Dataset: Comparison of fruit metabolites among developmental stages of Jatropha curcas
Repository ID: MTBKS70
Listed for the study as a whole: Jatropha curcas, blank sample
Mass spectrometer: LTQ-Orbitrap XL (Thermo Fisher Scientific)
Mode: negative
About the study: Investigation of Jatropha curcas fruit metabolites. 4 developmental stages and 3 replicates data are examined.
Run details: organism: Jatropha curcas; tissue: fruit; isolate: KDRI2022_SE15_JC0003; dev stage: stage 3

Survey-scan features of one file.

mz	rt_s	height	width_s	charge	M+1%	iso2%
241.035	825	1.1e5	17	-	-	-
633.185	825	8.0e4	9	-	-	-
225.068	825	8.0e4	35	-	-	-
551.035	826	6.6e5	10	1	24	65
518.245	826	1.1e5	9	-	-	-
173.045	826	9.3e4	17	-	-	-
445.059	826	8.8e4	7	-	-	-
142.051	826	7.8e4	9	-	-	-
945.461	826	7.5e4	7	-	-	-
367.043	828	7.6e5	10	1	14	30
271.045	828	7.2e5	9	1	14	-
394.062	828	4.6e5	14	1	15	-
377.072	828	4.4e5	12	1	14	-
421.061	828	1.6e5	12	-	-	-
401.108	828	1.2e5	10	-	-	-
371.097	828	9.0e4	10	-	-	-
699.116	828	7.5e4	7	-	-	-
842.227	830	1.9e5	9	1	33	-
825.191	830	1.6e5	9	-	-	-
713.087	830	1.0e5	7	-	-	-
539.124	831	3.7e5	9	1	23	-
347.098	831	3.0e5	9	-	-	-
529.095	831	9.6e4	7	-	-	-
242.051	835	1.3e5	16	-	-	-
128.959	835	6.9e4	54	-	-	-
217.029	837	1.3e5	21	-	-	-
112.985	837	1.2e5	76	-	-	-
1135.655	837	8.4e4	31	-	-	-
416.089	837	7.6e4	71	-	-	-
350.109	837	7.4e4	42	-	-	-
396.103	837	6.6e4	23	-	-	-
399.024	838	7.1e5	78	1	14	58
529.167	838	2.5e5	40	-	-	-
479.139	838	2.2e5	9	-	-	-
1449.790	838	1.9e5	76	1	47	-
431.213	838	1.4e5	9	-	-	-
208.063	838	1.1e5	23	-	-	-
179.053	838	9.7e4	9	-	-	-
835.352	838	8.5e4	16	-	-	-
453.123	838	8.4e4	9	-	-	-
440.927	840	6.8e5	78	-	-	-
1145.683	840	6.1e5	83	-	-	-
438.930	840	5.1e5	81	1	17	-
442.924	840	3.3e5	78	1	20	22
660.396	840	2.5e5	80	-	-	-
304.112	840	2.3e5	78	-	-	-
381.014	840	1.5e5	12	-	-	-
1319.647	840	1.4e5	81	1	95	-
1322.647	840	9.2e4	76	-	-	-
179.052	842	6.6e4	24	-	-	-
672.243	844	1.2e5	7	-	-	-
567.191	846	1.8e5	7	-	-	-
225.068	846	7.9e4	9	-	-	-
111.045	847	2.5e5	7	-	-	-
215.056	847	1.2e5	7	-	-	-
667.207	847	9.4e4	9	-	-	-
463.019	849	7.7e5	9	1	16	55
563.035	849	5.6e5	10	1	27	70
389.072	849	5.4e5	8	1	15	-
289.056	849	3.9e5	10	-	-	-
379.043	849	2.9e5	10	-	-	-
279.027	849	2.5e5	9	-	-	-
406.062	849	2.0e5	9	-	-	-
857.445	849	1.8e5	8	1	53	-
433.061	849	1.5e5	7	-	-	-
306.046	849	1.3e5	10	-	-	-
509.090	849	1.2e5	7	-	-	-
155.035	849	1.1e5	10	-	-	-
281.024	849	1.1e5	9	-	-	-
1173.392	849	1.0e5	12	1	56	-
333.046	849	9.9e4	7	-	-	-
199.080	849	8.3e4	144	-	-	-
575.123	849	7.9e4	10	-	-	-
405.103	849	7.9e4	7	-	-	-
381.040	849	7.6e4	8	-	-	-
525.063	849	7.4e4	8	-	-	-
341.018	849	6.6e4	7	-	-	-
483.077	851	3.4e5	14	1	26	-
1073.376	851	2.7e5	10	1	46	-
727.135	851	1.2e5	8	-	-	-
1343.737	851	8.9e4	10	1	80	-
347.097	854	1.3e5	10	-	-	-
481.097	856	3.6e5	16	1	17	-
349.077	856	1.2e5	11	-	-	-
169.008	856	8.9e4	8	-	-	-
401.108	856	7.1e4	7	-	-	-
999.339	857	4.4e5	8	1	53	14
362.993	857	2.6e5	8	-	-	-
347.021	857	1.9e5	7	-	-	-
124.016	857	1.7e5	10	-	-	-
783.409	857	1.7e5	11	1	48	-
166.999	857	1.5e5	8	-	-	-
493.118	857	8.4e4	13	-	-	-
501.087	857	7.9e4	10	-	-	-
536.133	857	7.7e4	10	-	-	-
204.991	859	6.4e5	11	1	7	34
169.020	859	1.6e5	8	-	-	-
232.009	859	1.5e5	13	-	-	-
259.009	859	1.3e5	13	-	-	-
237.001	859	1.3e5	10	-	-	-
